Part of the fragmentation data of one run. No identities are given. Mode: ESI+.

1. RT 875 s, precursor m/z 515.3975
85.1012 ... 4.2
95.0854 ... 4.8
112.0280 ... 25.3
131.0014 ... 11.4
223.0490 ... 22.6
231.1430 ... 35.4
240.1482 ... 5.2
295.1947 ... 19.0
313.2053 ... 11.4
331.2161 ... 6.2
350.2580 ... 100.0
350.7596 ... 42.1
351.2617 ... 11.5
387.2416 ... 16.7
515.3964 ... 33.5

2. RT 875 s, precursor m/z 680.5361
231.1429 ... 15.6
350.2579 ... 100.0
350.7596 ... 42.0
351.2607 ... 11.2
353.2663 ... 95.8
354.2699 ... 16.6
515.3960 ... 45.4
515.8979 ... 29.1
516.3994 ... 9.5

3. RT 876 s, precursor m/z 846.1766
350.2576 ... 100.0
350.7595 ... 40.4
351.2607 ... 10.3
515.3958 ... 35.0
515.8976 ... 20.8
516.4000 ... 8.9

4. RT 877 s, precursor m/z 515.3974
85.1011 ... 5.3
95.0851 ... 4.9
112.0280 ... 25.9
131.0015 ... 15.0
223.0492 ... 20.7
231.1430 ... 40.7
240.1487 ... 5.9
295.1947 ... 20.0
313.2052 ... 12.3
313.2740 ... 4.5
331.2163 ... 7.0
350.2579 ... 100.0
350.7597 ... 39.6
351.2609 ... 10.7
387.2422 ... 17.2
388.2471 ... 4.2
515.3961 ... 34.9

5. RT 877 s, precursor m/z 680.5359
231.1429 ... 16.5
350.2579 ... 100.0
350.7597 ... 41.5
351.2604 ... 9.9
353.2663 ... 96.9
354.2703 ... 17.3
515.3963 ... 42.3
515.8984 ... 28.1
516.4001 ... 9.4

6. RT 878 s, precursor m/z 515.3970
85.1013 ... 4.8
95.0853 ... 5.0
112.0278 ... 25.8
131.0012 ... 13.0
223.0486 ... 21.6
231.1425 ... 36.6
240.1480 ... 5.7
295.1942 ... 19.9
313.2053 ... 11.5
331.2155 ... 6.7
350.2572 ... 100.0
350.7586 ... 39.9
351.2604 ... 10.1
387.2415 ... 18.2
515.3953 ... 32.9

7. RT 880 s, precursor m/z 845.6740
350.2573 ... 100.0
350.7593 ... 43.1
351.2607 ... 9.5
515.3956 ... 36.0
515.8976 ... 23.4
516.3986 ... 7.6

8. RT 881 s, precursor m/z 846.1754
350.2574 ... 100.0
350.7590 ... 41.3
351.2606 ... 10.7
515.3957 ... 39.1
515.8976 ... 24.3
516.3990 ... 7.9

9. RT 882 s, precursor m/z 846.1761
350.2578 ... 100.0
350.7594 ... 40.6
351.2604 ... 10.1
515.3958 ... 41.1
515.8979 ... 25.2
516.3994 ... 9.8

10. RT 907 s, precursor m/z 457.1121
197.1106 ... 100.0
198.1140 ... 10.6
199.0237 ... 6.0
211.9952 ... 4.4
261.0067 ... 14.0
457.1104 ... 4.4

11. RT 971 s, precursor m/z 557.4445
85.1023 ... 10.5
95.0855 ... 9.1
109.1000 ... 5.1
112.0277 ... 31.2
131.0010 ... 7.6
197.1288 ... 15.3
217.1443 ... 5.6
223.0488 ... 26.0
245.1586 ... 78.3
254.1629 ... 12.9
323.2262 ... 20.5
341.2372 ... 18.3
359.2480 ... 6.9
378.2889 ... 100.0
378.7902 ... 51.7
379.2921 ... 11.4
415.2727 ... 23.9
557.4442 ... 86.8

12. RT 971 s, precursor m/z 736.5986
378.2892 ... 39.3
378.7913 ... 19.2
379.2923 ... 5.1
381.2978 ... 100.0
382.3014 ... 19.0
557.4423 ... 20.2
557.9449 ... 14.0
558.4459 ... 6.4
563.5032 ... 13.8
564.5081 ... 5.5

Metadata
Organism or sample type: Burkholderia
Instrument: impact
Strain: Burkholderia cenocepacia K56-2
Medium: LB
Genotype: hmgA variant
Extract: solid-phase extraction
Data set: Burkholderia trimethoprim LB
